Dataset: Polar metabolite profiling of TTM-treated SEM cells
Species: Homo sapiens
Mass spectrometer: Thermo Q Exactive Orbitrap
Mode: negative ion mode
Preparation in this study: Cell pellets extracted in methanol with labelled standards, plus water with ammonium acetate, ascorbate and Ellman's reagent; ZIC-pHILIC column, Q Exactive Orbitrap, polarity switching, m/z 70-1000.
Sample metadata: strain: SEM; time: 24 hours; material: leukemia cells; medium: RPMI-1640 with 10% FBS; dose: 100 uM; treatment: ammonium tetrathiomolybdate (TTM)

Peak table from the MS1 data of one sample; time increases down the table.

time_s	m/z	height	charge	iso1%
529	81.046	5.9e5	-	-
529	284.040	4.5e5	-	-
529	110.991	3.4e5	-	-
529	185.118	2.5e5	-	-
529	260.992	2.5e5	-	-
531	291.035	2.7e6	-	-
531	221.030	1.6e6	-	-
531	168.012	1.0e6	-	-
531	366.072	8.6e5	-	-
531	395.063	8.3e5	-	-
531	165.052	7.9e5	-	-
531	135.025	5.9e5	-	-
531	251.077	5.4e5	-	-
531	88.988	3.4e5	-	-
531	246.033	3.3e5	-	-
531	339.035	3.3e5	-	-
531	363.037	3.1e5	-	-
531	169.007	3.0e5	-	-
531	279.059	2.9e5	-	-
531	228.051	2.3e5	-	-
532	381.083	2.6e6	1	12
532	71.014	1.2e6	-	-
532	267.071	9.1e5	-	-
532	296.041	5.3e5	-	-
532	163.061	4.6e5	-	-
532	103.040	3.4e5	-	-
532	273.091	2.9e5	-	-
533	269.013	1.2e6	-	-
534	115.076	7.5e5	-	-
534	170.045	3.4e5	-	-
535	195.051	3.0e6	-	-
535	334.076	2.8e6	1	14
535	272.088	2.3e6	-	-
535	346.055	1.8e6	-	-
535	369.084	1.2e6	-	-
535	383.082	7.5e5	-	-
535	237.003	4.0e5	-	-
535	268.017	3.9e5	-	-
535	663.104	3.5e5	-	-
535	292.038	3.4e5	-	-
535	311.040	3.0e5	-	-
535	118.004	3.0e5	-	-
535	187.097	2.9e5	-	-
535	248.973	2.5e5	-	-
536	143.035	7.3e5	-	-
536	368.088	4.0e5	-	-
536	114.056	3.6e5	-	-
536	353.089	2.9e5	-	-
536	224.056	2.9e5	-	-
536	381.067	2.3e5	-	-
537	587.109	3.8e5	-	-
537	299.061	2.6e5	-	-
539	165.034	1.9e6	-	-
539	339.052	6.5e5	-	-
539	540.052	6.4e5	-	-
539	312.036	4.4e5	-	-
539	86.025	2.5e5	-	-
539	383.094	2.4e5	-	-
540	466.088	1.9e6	-	-
540	662.102	1.3e6	-	-
540	153.019	1.1e6	-	-
540	320.062	2.7e5	-	-
540	185.154	2.6e5	-	-
541	257.981	3.3e6	-	-
541	259.984	9.7e5	-	-
541	130.998	2.7e5	-	-
541	363.037	2.7e5	-	-
541	184.961	2.4e5	-	-
541	478.067	2.4e5	-	-
542	118.051	2.9e6	-	-
542	121.029	2.4e6	1	9
542	456.086	1.4e6	-	-
542	391.079	1.0e6	1	21
542	127.051	8.8e5	-	-
542	418.067	8.2e5	-	-
542	342.062	7.0e5	-	-
542	283.066	6.7e5	-	-
542	271.003	5.4e5	-	-
542	354.104	4.1e5	-	-
542	390.084	3.8e5	-	-
542	364.043	2.7e5	-	-
542	173.056	2.1e5	-	-
542	125.006	2.0e5	-	-
542	197.981	2.0e5	-	-
543	325.058	2.0e6	1	10
543	171.029	1.9e6	-	-
543	173.045	1.5e6	-	-
543	300.072	9.8e5	-	-
543	421.079	9.7e5	-	-
543	91.022	8.1e5	-	-
543	439.089	6.4e5	-	-
543	523.110	6.3e5	-	-
543	111.020	4.0e5	-	-
543	408.083	3.4e5	-	-
543	595.095	3.3e5	-	-
543	377.053	2.9e5	-	-
543	420.082	2.8e5	-	-
543	352.068	2.7e5	-	-
543	349.056	2.6e5	-	-
544	409.078	9.3e5	-	-
